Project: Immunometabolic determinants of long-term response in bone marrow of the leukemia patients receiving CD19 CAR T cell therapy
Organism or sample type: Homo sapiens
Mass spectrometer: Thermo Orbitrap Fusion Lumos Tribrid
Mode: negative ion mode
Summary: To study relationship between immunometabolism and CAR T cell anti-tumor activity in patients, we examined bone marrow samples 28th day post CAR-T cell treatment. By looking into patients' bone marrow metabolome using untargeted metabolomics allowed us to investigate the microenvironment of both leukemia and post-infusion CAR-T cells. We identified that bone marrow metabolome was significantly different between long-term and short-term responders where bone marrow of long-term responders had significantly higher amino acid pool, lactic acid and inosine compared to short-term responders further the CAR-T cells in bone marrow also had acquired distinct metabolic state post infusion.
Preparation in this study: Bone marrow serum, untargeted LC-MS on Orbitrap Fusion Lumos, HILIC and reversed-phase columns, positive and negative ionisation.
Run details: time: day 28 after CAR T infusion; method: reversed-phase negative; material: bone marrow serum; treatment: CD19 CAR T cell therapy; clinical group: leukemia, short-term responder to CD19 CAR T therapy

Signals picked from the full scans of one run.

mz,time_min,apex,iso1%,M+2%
641.0076,12.90,5.7e5,-,-
741.0395,12.90,5.6e5,-,-
498.9836,12.90,5.3e5,-,-
556.9867,12.90,5.2e5,-,-
520.9863,12.90,5.1e5,-,-
231.9317,12.90,3.7e5,-,-
572.9990,12.91,1.2e6,-,-
543.0094,12.91,1.2e6,-,-
130.9925,12.91,1.2e6,-,-
627.0298,12.91,1.1e6,-,-
479.0151,12.91,1.0e6,-,-
657.0198,12.91,9.9e5,-,-
519.0089,12.91,9.3e5,-,-
448.9868,12.91,8.7e5,-,-
600.9938,12.91,8.7e5,-,-
194.9884,12.91,8.6e5,-,-
524.9995,12.91,8.5e5,-,-
683.0324,12.91,8.4e5,-,-
218.9884,12.91,8.4e5,-,-
506.9902,12.91,7.9e5,-,-
192.9894,12.91,7.9e5,-,-
530.9898,12.91,7.9e5,-,-
609.0187,12.91,7.8e5,-,-
557.0062,12.91,7.8e5,-,-
631.0037,12.91,7.5e5,-,-
244.9852,12.91,7.3e5,-,-
579.0091,12.91,7.2e5,-,-
180.9895,12.91,6.9e5,-,-
412.9675,12.91,6.6e5,-,-
699.0291,12.91,6.5e5,-,-
476.9802,12.91,6.1e5,-,-
536.9998,12.91,5.9e5,-,-
621.0001,12.91,5.9e5,-,-
653.0071,12.91,5.9e5,-,-
566.9902,12.91,5.7e5,-,-
584.9990,12.91,5.6e5,-,-
588.9936,12.91,5.6e5,-,-
454.9774,12.91,5.5e5,-,-
544.9874,12.91,5.5e5,-,-
576.9939,12.91,5.5e5,-,-
743.0345,12.91,4.9e5,-,-
200.9980,12.91,4.8e5,-,-
339.2000,12.91,4.2e5,-,-
236.9793,12.91,4.2e5,-,-
327.0077,12.91,4.1e5,-,-
265.0103,12.91,3.9e5,-,-
229.0094,12.91,3.8e5,-,-
311.1689,12.92,1.2e6,-,-
571.0030,12.92,1.2e6,-,-
248.9605,12.92,1.0e6,-,-
625.0131,12.92,1.0e6,-,-
421.2270,12.92,1.0e6,-,-
632.9999,12.92,9.8e5,-,-
547.0028,12.92,9.7e5,-,-
368.9780,12.92,9.1e5,-,-
665.0062,12.92,9.0e5,-,-
697.0115,12.92,7.9e5,-,-
162.9824,12.92,6.8e5,-,-
412.9868,12.92,6.6e5,-,-
655.0246,12.92,6.5e5,-,-
894.5479,12.92,6.4e5,-,-
180.9731,12.92,5.9e5,-,-
569.0050,12.92,5.1e5,-,-
574.9963,12.92,5.1e5,-,-
510.9840,12.92,4.2e5,-,-
294.9828,12.92,3.9e5,-,-
316.9481,12.93,8.8e5,-,-
328.9039,12.95,1.1e6,-,-
476.8345,12.95,1.0e6,-,-
260.9161,12.95,9.8e5,-,-
410.8431,12.96,1.3e6,-,-
261.9140,12.96,9.6e5,-,-
477.8327,12.96,9.3e5,-,-
330.8309,12.96,6.8e5,-,-
627.7599,12.96,6.5e5,-,-
625.7641,12.96,5.9e5,-,-
326.1878,12.96,5.6e5,-,-
133.9236,12.96,5.1e5,-,-
628.7581,12.96,4.7e5,-,-
196.9218,12.96,4.6e5,-,-
118.9269,12.96,3.3e5,-,-
128.9285,12.96,2.5e5,-,-
409.8453,12.97,1.2e6,-,-
331.8288,12.97,1.1e6,-,-
483.7754,12.97,1.0e6,-,-
556.7777,12.97,1.0e6,-,-
557.7759,12.97,8.3e5,-,-
333.8252,12.97,7.8e5,-,-
705.7069,12.97,7.2e5,-,-
950.4911,12.97,5.9e5,-,-
206.8743,12.97,5.0e5,-,-
411.8412,12.97,4.8e5,-,-
300.8619,12.97,2.4e5,-,-
296.8699,12.98,1.2e6,-,-
706.7050,12.98,1.1e6,-,-
707.7030,12.98,1.0e6,-,-
346.8497,12.98,9.7e5,-,-
708.7014,12.98,8.4e5,67,-
150.9345,12.98,8.3e5,-,-
856.6317,12.98,6.3e5,-,-
250.8642,12.98,5.8e5,-,-
480.7576,12.98,5.7e5,-,-
496.7783,12.98,5.6e5,40,-
855.6344,12.98,5.3e5,-,-
858.6269,12.98,4.3e5,51,-
680.7052,12.98,4.1e5,64,-
678.7096,12.98,3.9e5,-,-
130.9397,12.98,3.8e5,-,-
629.6874,12.98,3.4e5,-,-
238.0775,12.98,2.9e5,-,-
483.7529,12.98,2.7e5,-,-
828.6359,12.98,2.5e5,-,-
612.7181,12.98,2.3e5,-,-
853.6374,12.98,2.2e5,-,-
299.8632,12.99,1.1e6,-,-
481.7558,12.99,5.5e5,-,-
854.6363,12.99,4.3e5,-,-
632.7048,12.99,4.3e5,-,-
679.7077,12.99,3.9e5,-,-
208.8698,12.99,3.8e5,-,-
150.9164,12.99,3.6e5,-,-
788.1453,12.99,3.6e5,-,-
787.1471,12.99,3.5e5,-,-
934.5778,12.99,3.4e5,-,-
628.6890,12.99,2.5e5,-,-
762.6454,12.99,2.5e5,67,-
348.8473,12.99,2.4e5,-,-
106.9265,12.99,2.3e5,-,-
596.6919,12.99,2.1e5,-,-
937.5729,13.00,7.6e5,-,-
936.5748,13.00,7.4e5,-,-
938.5715,13.00,7.3e5,-,-
935.5770,13.00,7.3e5,-,-
861.5758,13.00,5.5e5,-,-
253.8575,13.00,3.5e5,-,-
940.5677,13.00,3.2e5,-,-
864.1074,13.00,3.1e5,61,-
860.5774,13.00,3.1e5,-,-
486.7899,13.00,3.1e5,-,-
761.6468,13.00,2.8e5,-,-
744.6213,13.00,2.7e5,-,-
760.6490,13.00,2.6e5,-,-
1100.4204,13.00,2.3e5,-,-
463.7890,13.00,2.3e5,-,-
713.6813,13.00,2.2e5,96,-
134.9372,13.00,2.0e5,-,-
461.7934,13.00,2.0e5,-,-
861.6162,13.00,1.9e5,132,-
997.5404,13.00,1.9e5,-,-
713.6455,13.01,1.2e6,-,-
712.6477,13.01,9.3e5,-,-
563.7185,13.01,8.6e5,-,-
862.5735,13.01,7.1e5,-,-
863.5714,13.01,6.6e5,-,-
864.5697,13.01,6.0e5,67,45
711.6495,13.01,5.1e5,-,-
146.9372,13.01,5.1e5,-,-
178.2955,13.01,4.4e5,-,-
746.6162,13.01,4.2e5,76,51
781.6325,13.01,3.3e5,-,-
745.6183,13.01,3.1e5,-,-
635.6987,13.01,3.0e5,-,-
938.0720,13.01,2.5e5,-,-
1085.5026,13.01,2.4e5,75,84
610.7224,13.01,2.4e5,-,-
773.6485,13.01,2.3e5,108,-
699.6828,13.01,2.2e5,138,-
497.7570,13.01,2.1e5,-,-
147.9267,13.01,2.1e5,-,-
924.5731,13.01,1.7e5,-,-
614.7148,13.01,1.7e5,-,-
782.6307,13.02,3.4e5,73,-
315.8581,13.02,3.3e5,-,-
848.6115,13.02,2.8e5,-,-
759.6506,13.02,2.6e5,-,-
937.0745,13.02,2.5e5,-,-
849.6109,13.02,2.5e5,121,-
301.8607,13.02,2.2e5,-,-
909.5778,13.02,1.8e5,-,-
316.8564,13.02,1.7e5,-,-
347.8500,13.03,6.2e5,-,-
484.7737,13.03,6.0e5,-,-
207.8722,13.03,3.5e5,-,-
1099.4208,13.03,2.1e5,-,-
485.7712,13.04,1.2e6,26,-
251.8621,13.04,9.2e5,-,-
105.9470,13.04,4.3e5,-,-
416.7860,13.04,2.8e5,-,-
603.7699,13.04,2.7e5,-,-
462.7907,13.04,2.2e5,-,-
295.8660,13.04,2.0e5,-,-
288.8367,13.04,2.0e5,-,-
456.8368,13.05,8.3e5,-,-
455.8385,13.05,7.5e5,-,-
633.7027,13.05,7.2e5,-,-
119.9263,13.05,6.6e5,-,-
334.8237,13.05,6.1e5,-,-
313.8627,13.05,5.5e5,-,-
634.7006,13.05,5.0e5,-,-
457.8354,13.05,4.7e5,45,-
487.7875,13.05,4.7e5,-,-
604.7676,13.05,4.5e5,-,-
254.8756,13.05,4.2e5,-,-
308.9069,13.05,4.0e5,-,-
270.8703,13.05,4.0e5,-,-
605.7663,13.05,3.8e5,-,-
496.7587,13.05,3.6e5,-,-
263.9172,13.05,3.1e5,-,-
606.7646,13.05,2.9e5,-,-
753.6956,13.05,2.3e5,-,-
454.8407,13.05,2.3e5,-,-
754.6945,13.05,2.2e5,72,-
286.8653,13.05,2.1e5,-,-
749.6114,13.05,1.7e5,-,-
224.8651,13.05,1.7e5,-,-
752.6973,13.05,1.7e5,-,-
306.9095,13.06,6.0e5,-,-
495.7604,13.06,5.6e5,-,-
494.7621,13.06,3.7e5,-,-
975.4910,13.06,3.5e5,-,-
417.7840,13.06,2.6e5,-,-
309.9052,13.06,2.2e5,-,-
341.8384,13.06,1.9e5,-,-
243.9091,13.07,4.4e5,-,-
395.8327,13.07,3.4e5,-,-
364.8427,13.07,2.6e5,-,-
562.7503,13.07,2.2e5,-,-
345.8342,13.08,1.1e6,-,-
158.9786,13.08,8.0e5,-,-
977.5021,13.08,2.3e5,-,-
620.7447,13.09,8.7e5,-,-
951.4908,13.09,8.0e5,66,-
394.8343,13.09,7.8e5,-,-
621.7432,13.09,7.3e5,63,28
619.7470,13.09,6.3e5,-,-
137.8924,13.09,3.1e5,-,-
941.1127,13.09,2.5e5,-,-
546.7432,13.09,2.4e5,-,-
695.6725,13.09,2.3e5,-,-
540.8011,13.10,7.1e5,38,-
539.8034,13.10,5.7e5,-,-
348.8282,13.10,3.3e5,-,-
618.7487,13.10,2.0e5,-,-
547.7422,13.10,1.7e5,-,-
470.8177,13.11,7.6e5,-,-
324.8826,13.11,6.3e5,-,-
279.8946,13.11,5.2e5,-,-
452.8449,13.11,2.9e5,-,-
475.8093,13.11,2.1e5,-,-
602.7718,13.11,2.1e5,-,-
347.8300,13.12,6.3e5,-,-
146.9612,13.12,6.1e5,-,-
304.9142,13.12,5.9e5,-,-
390.8732,13.12,4.0e5,-,-
391.8720,13.12,4.0e5,-,-
453.8432,13.12,3.3e5,-,-
319.0020,13.12,2.3e5,-,-
197.9036,13.12,2.2e5,-,-
388.8422,13.12,2.0e5,-,-
392.8696,13.12,1.8e5,-,-
183.8979,13.13,3.1e5,-,-
229.9161,13.13,2.9e5,-,-
139.9081,13.13,2.6e5,-,-
538.8055,13.13,2.4e5,-,-
384.8057,13.13,2.1e5,-,-
384.9931,13.13,1.8e5,-,-
377.0054,13.13,1.7e5,-,-
375.0076,13.13,1.7e5,-,-
415.0213,13.13,1.7e5,-,-
792.1845,13.14,1.2e6,64,31
791.1858,13.14,1.1e6,-,-
382.8089,13.14,6.0e5,-,-
790.1872,13.14,5.4e5,-,-
801.5486,13.14,4.1e5,-,-
337.8621,13.14,3.9e5,-,-
976.4956,13.14,2.8e5,-,-
939.1160,13.14,2.0e5,-,-
487.0213,13.14,2.0e5,-,-
127.0012,13.14,1.8e5,-,-
344.9985,13.14,1.8e5,-,-
932.5184,13.14,1.7e5,-,-
397.0113,13.14,1.7e5,-,-
385.0107,13.14,1.7e5,-,-
642.2570,13.15,4.9e5,-,-
940.1143,13.15,3.0e5,-,-
540.3700,13.15,2.9e5,-,-
616.3627,13.15,2.7e5,-,-
336.8036,13.15,2.0e5,-,-
876.5762,13.15,2.0e5,68,-
979.5190,13.15,1.9e5,-,-
431.0154,13.15,1.9e5,-,-
413.0055,13.15,1.8e5,-,-
731.1644,13.15,1.8e5,-,-
475.0217,13.15,1.8e5,-,-
942.1107,13.15,1.7e5,-,-
437.0240,13.15,1.7e5,-,-
545.0254,13.15,1.7e5,-,-
381.8108,13.16,2.1e5,-,-
383.8075,13.16,2.0e5,-,-
582.2355,13.16,1.9e5,-,-
583.2337,13.17,5.1e5,34,-
773.2136,13.17,3.9e5,58,-
670.2896,13.18,7.1e5,36,-
776.5453,13.18,6.2e5,44,-
766.5398,13.18,6.2e5,44,-
352.8655,13.18,5.2e5,-,-
173.0455,13.18,5.0e5,-,-
710.2443,13.18,4.5e5,-,-
464.3149,13.18,3.0e5,-,-
772.2147,13.18,3.0e5,-,-
860.1716,13.18,2.8e5,64,-
553.3261,13.18,2.7e5,-,-
770.5702,13.18,2.6e5,-,-
329.9018,13.18,2.3e5,-,-
343.9949,13.18,2.0e5,-,-
353.8637,13.18,2.0e5,-,-
188.9980,13.18,1.9e5,-,-
257.0051,13.18,1.9e5,-,-
1321.8925,13.18,1.8e5,-,-
813.5850,13.18,1.8e5,-,-
329.1607,13.18,1.8e5,-,-
590.3471,13.18,1.7e5,-,-
255.2330,13.19,8.4e5,-,-
711.2428,13.19,7.0e5,48,-
878.5914,13.19,5.0e5,56,-
564.3308,13.19,4.6e5,34,-
532.3002,13.19,4.0e5,-,-
773.5820,13.19,3.4e5,40,-
1297.8929,13.19,3.1e5,75,73
531.3058,13.19,2.8e5,-,-
816.5764,13.19,2.7e5,46,-
859.1730,13.19,2.6e5,-,-
383.0143,13.19,2.2e5,-,-
774.5300,13.19,2.0e5,-,-
775.5961,13.19,1.9e5,-,-
202.9937,13.19,1.8e5,-,-
273.1343,13.19,1.7e5,-,-
728.2677,13.19,1.7e5,-,-
800.5454,13.20,8.1e5,-,-
612.2618,13.20,5.2e5,44,-
457.2368,13.20,4.4e5,-,-
870.5479,13.20,4.1e5,46,30
351.8675,13.20,3.9e5,-,-
838.5966,13.20,3.8e5,61,-
245.1030,13.20,3.4e5,-,-
768.5536,13.20,3.2e5,-,-
323.8730,13.20,3.0e5,-,-
215.0924,13.20,2.8e5,-,-
273.0166,13.20,1.7e5,-,-
362.8754,13.21,6.6e5,29,-
224.0619,13.21,4.9e5,-,-
189.9316,13.21,4.3e5,-,-
812.5813,13.21,4.2e5,-,-
324.8707,13.21,3.6e5,-,-
880.6052,13.21,2.8e5,-,-
143.0714,13.21,2.6e5,-,-
810.5660,13.21,2.0e5,-,-
287.1137,13.21,1.8e5,-,-
530.3024,13.22,1.1e6,-,-
508.3409,13.22,5.9e5,31,-
744.5528,13.22,4.2e5,58,-
232.9320,13.22,4.0e5,-,-
481.2578,13.22,2.7e5,-,-
824.5454,13.22,2.0e5,-,-
328.9039,13.22,2.0e5,-,-
540.3935,13.22,1.7e5,-,-
681.2593,13.23,4.6e5,48,-
687.5451,13.23,2.8e5,50,-
792.5322,13.23,2.0e5,-,-
748.5696,13.24,6.7e5,31,-
727.2650,13.24,4.4e5,-,-
676.3059,13.25,2.0e5,-,-
894.5479,13.25,1.9e5,-,-
483.2421,13.25,1.7e5,-,-
187.9419,13.26,1.1e6,-,-
299.9192,13.26,4.3e5,-,-
280.9381,13.26,4.1e5,-,-
540.3699,13.26,3.4e5,-,-
145.9417,13.26,3.3e5,-,-
231.0874,13.26,2.9e5,-,-
178.2948,13.26,2.6e5,-,-
229.9372,13.26,2.3e5,-,-
178.9574,13.27,5.0e5,-,-
254.9390,13.27,2.9e5,-,-
749.2466,13.27,1.7e5,-,-
129.9363,13.28,8.0e5,-,-
203.9367,13.28,4.1e5,-,-
232.9518,13.28,2.9e5,-,-
157.9313,13.28,2.7e5,-,-
242.9435,13.28,2.2e5,-,-
204.9566,13.29,1.2e6,-,-
173.9262,13.29,6.4e5,-,-
184.9504,13.29,5.0e5,-,-
158.9512,13.30,3.0e5,-,-
288.6196,13.31,4.1e5,-,-
1061.6788,13.31,2.4e5,59,-
715.2773,13.31,2.0e5,64,-
389.8394,13.32,2.0e5,-,-
634.3345,13.34,4.9e5,31,-
640.2562,13.34,4.1e5,27,-
